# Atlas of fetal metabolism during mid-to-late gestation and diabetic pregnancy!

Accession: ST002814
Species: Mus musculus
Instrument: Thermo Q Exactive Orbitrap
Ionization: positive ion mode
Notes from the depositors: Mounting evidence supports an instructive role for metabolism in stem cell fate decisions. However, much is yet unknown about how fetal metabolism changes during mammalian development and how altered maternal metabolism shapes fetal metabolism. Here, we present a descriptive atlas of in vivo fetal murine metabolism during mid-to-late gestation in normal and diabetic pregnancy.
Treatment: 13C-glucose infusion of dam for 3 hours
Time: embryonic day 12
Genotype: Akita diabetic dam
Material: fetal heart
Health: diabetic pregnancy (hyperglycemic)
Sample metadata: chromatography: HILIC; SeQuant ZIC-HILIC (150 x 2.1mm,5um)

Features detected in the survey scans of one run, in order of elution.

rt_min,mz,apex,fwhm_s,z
11.48,288.2525,7.8e3,161,-
11.48,229.1989,7.7e3,124,-
11.48,184.9198,6.6e3,83,-
11.48,202.6468,6.2e3,14,-
11.48,234.9174,5.5e3,62,-
11.54,185.1282,1.0e5,35,2
11.54,369.9996,6.6e3,100,-
11.54,200.9678,5.6e3,48,-
11.60,598.0665,1.5e5,17,1
11.60,603.0225,6.1e4,17,1
11.60,604.0865,4.2e4,17,-
11.60,405.0082,3.4e4,17,-
11.60,601.0765,3.0e4,21,1
11.60,422.0349,1.8e4,17,-
11.60,609.0426,1.7e4,17,-
11.60,200.2007,8.5e3,107,-
11.60,242.9066,6.1e3,73,-
11.60,118.0905,5.7e3,52,-
11.60,152.0703,5.5e3,21,-
11.60,176.9612,5.5e3,31,-
11.65,174.1598,2.8e4,35,-
11.65,625.0050,2.0e4,21,-
11.65,166.9747,1.1e4,94,-
11.65,603.0829,1.0e4,14,-
11.65,581.0399,9.2e3,14,-
11.65,251.0539,8.7e3,117,-
11.65,228.1700,8.4e3,21,-
11.65,277.0942,8.2e3,55,-
11.65,299.2573,6.5e3,118,-
11.65,87.0557,5.5e3,52,-
11.65,340.2221,5.4e3,14,-
11.65,190.9570,5.4e3,41,-
11.65,241.0851,5.2e3,41,-
11.71,164.1279,1.2e5,31,-
11.71,193.0945,6.0e4,134,-
11.71,372.2150,4.6e4,24,1
11.71,261.1203,3.1e4,104,-
11.71,144.9272,2.6e4,94,-
11.71,205.0923,1.4e4,17,-
11.71,284.2849,1.2e4,28,-
11.71,193.0014,9.8e3,121,-
11.71,331.0014,7.1e3,80,-
11.71,316.2836,7.1e3,83,-
11.71,523.9964,6.9e3,24,-
11.71,137.1323,6.5e3,101,-
11.71,340.0279,5.8e3,55,-
11.71,150.0264,5.8e3,24,-
11.71,187.1326,5.1e3,45,-
11.77,183.1099,2.4e4,24,-
11.77,203.9554,2.1e4,101,-
11.77,212.0189,1.7e4,28,-
11.77,201.9725,1.6e4,97,-
11.77,340.0404,7.1e3,80,-
11.77,204.9225,6.5e3,73,-
11.77,205.1180,5.3e3,35,-
11.83,192.1591,3.7e4,95,-
11.83,243.1572,2.2e4,17,-
11.83,212.1173,1.7e4,28,-
11.83,254.1605,1.6e4,38,-
11.83,96.9576,9.5e3,107,-
11.83,226.9359,8.7e3,83,-
11.83,263.2361,8.3e3,17,-
11.83,156.9903,7.9e3,76,-
11.83,268.8927,7.7e3,83,-
11.83,104.0992,6.6e3,31,-
11.83,220.1173,6.4e3,31,-
11.83,118.1206,6.1e3,38,-
11.83,714.7251,5.9e3,17,-
11.83,108.0810,5.8e3,35,-
11.83,104.0744,4.9e3,41,-
11.89,280.2627,1.9e5,28,1
11.89,299.3048,7.0e4,34,-
11.89,256.2628,4.6e4,52,-
11.89,563.5497,3.7e4,14,1
11.89,212.0530,3.2e4,24,-
11.89,212.1789,3.0e4,55,-
11.89,297.2892,2.5e4,31,-
11.89,162.9287,2.3e4,94,-
11.89,504.3220,1.3e4,21,-
11.89,376.3409,9.5e3,42,-
11.89,404.2056,7.3e3,28,-
11.89,381.2964,7.3e3,24,-
11.89,126.0525,6.7e3,55,-
11.89,198.9052,6.6e3,76,-
11.89,166.1435,6.5e3,97,-
11.94,162.9067,1.5e4,38,-
11.94,487.2120,9.7e3,20,-
11.94,405.1981,9.5e3,90,-
11.94,202.0682,8.9e3,94,-
11.94,197.0083,8.7e3,93,-
11.94,221.0168,8.2e3,87,-
11.94,239.1484,7.8e3,41,-
11.94,198.0007,7.3e3,72,-
12.00,256.0583,3.8e4,97,-
12.00,120.9723,2.3e4,93,-
12.00,186.9438,2.1e4,90,-
12.00,184.8888,1.2e4,31,-
12.00,219.9827,1.1e4,90,-
12.00,136.9496,1.1e4,94,-
12.00,369.1232,6.8e3,14,-
12.00,203.9334,6.6e3,24,-
12.00,266.9547,5.4e3,14,-
12.06,325.1595,9.7e4,27,1
12.06,128.9534,6.3e4,97,-
12.06,347.1413,2.9e4,27,-
12.06,168.9458,2.5e4,90,-
12.06,223.9539,2.0e4,94,-
12.06,178.9859,7.9e3,145,-
12.06,184.1330,6.1e3,121,-
12.06,226.1794,5.6e3,76,-
12.06,239.9635,5.6e3,73,-
12.06,373.9935,5.3e3,13,-
12.11,202.9213,2.6e4,90,-
12.11,213.1117,5.5e3,27,-
12.11,81.0175,5.2e3,28,-
12.11,118.0820,5.0e3,35,-
12.23,146.1287,7.4e3,34,-
12.29,297.0400,7.6e3,37,-
12.34,84.0812,3.8e4,14,-
12.34,147.1009,1.9e4,34,-
12.34,387.0295,7.2e3,20,-
12.34,123.1168,6.2e3,58,-
12.40,147.1591,8.3e4,13,-
12.40,209.0745,5.3e4,40,-
12.40,316.1610,2.1e4,37,-
12.40,311.0345,1.9e4,44,-
12.40,457.1403,1.2e4,23,-
12.40,227.1385,1.2e4,17,-
12.40,429.1409,9.5e3,20,-
12.40,253.1322,9.2e3,23,-
12.40,291.0781,8.8e3,20,-
12.40,279.1007,8.3e3,561,-
12.40,185.1534,7.6e3,526,-
12.40,392.2862,7.6e3,458,-
12.40,252.1372,7.4e3,13,-
12.40,204.1341,7.3e3,20,-
12.40,163.0750,7.0e3,100,-
12.40,317.1534,6.9e3,27,-
12.40,232.1174,6.8e3,114,-
12.40,234.0367,6.6e3,27,-
12.45,280.2627,1.5e5,17,1
12.45,212.0600,1.4e5,47,1
12.45,315.1994,1.3e5,17,1
12.45,212.0133,9.2e4,17,-
12.45,185.0683,8.7e4,24,-
12.45,337.1813,8.0e4,20,1
12.45,276.1950,5.4e4,603,-
12.45,315.1868,5.4e4,24,1
12.45,235.0798,5.4e4,493,-
12.45,289.0527,5.1e4,33,-
12.45,226.0856,4.4e4,33,-
12.45,129.1021,4.4e4,24,1
12.45,331.1641,4.3e4,24,-
12.45,210.1082,3.6e4,27,-
12.45,423.1818,3.5e4,33,-
12.45,402.1634,3.5e4,30,-
12.45,317.2175,3.4e4,24,-
12.45,212.1359,3.3e4,54,-
12.45,340.1886,3.1e4,24,-
12.45,212.1146,2.4e4,51,-
12.45,207.0506,2.3e4,34,-
12.45,225.0516,2.3e4,37,-
12.45,382.1993,2.2e4,37,-
12.45,435.1579,2.1e4,17,-
12.45,212.0708,2.0e4,27,-
12.45,413.1633,2.0e4,27,-
12.45,380.1810,1.7e4,17,-
12.45,377.1611,1.6e4,20,-
12.45,435.1448,1.4e4,17,-
12.45,369.0552,1.4e4,27,-
12.45,499.2513,1.1e4,17,-
12.45,527.2501,1.1e4,13,-
12.45,413.1760,1.0e4,13,-
12.45,283.0358,9.4e3,27,-
12.45,264.1585,8.8e3,462,-
12.45,196.1175,7.7e3,79,-
12.45,153.0503,7.7e3,30,-
12.45,232.1902,7.6e3,37,-
12.45,172.1094,7.2e3,98,-
12.45,189.0813,7.0e3,17,-
12.45,250.1797,6.2e3,60,-
12.45,305.0173,6.1e3,24,-
12.51,147.1310,1.3e5,20,1
12.51,147.1610,1.1e5,17,-
12.51,191.1023,9.7e4,27,-
12.51,79.0217,9.5e4,134,-
12.51,147.1174,7.5e4,20,-
12.51,147.1341,6.7e4,20,1
12.51,84.0813,6.4e4,20,-
12.51,359.1631,6.3e4,24,-
12.51,267.0708,3.7e4,30,-
12.51,207.0916,3.5e4,30,-
12.51,337.1688,3.1e4,27,-
12.51,147.1033,3.1e4,27,-
12.51,147.1248,2.9e4,24,-
12.51,353.1461,2.6e4,27,-
12.51,147.1389,1.7e4,17,-
12.51,112.0758,1.6e4,27,-
12.51,291.0230,1.2e4,37,-
12.51,393.1387,1.1e4,27,-
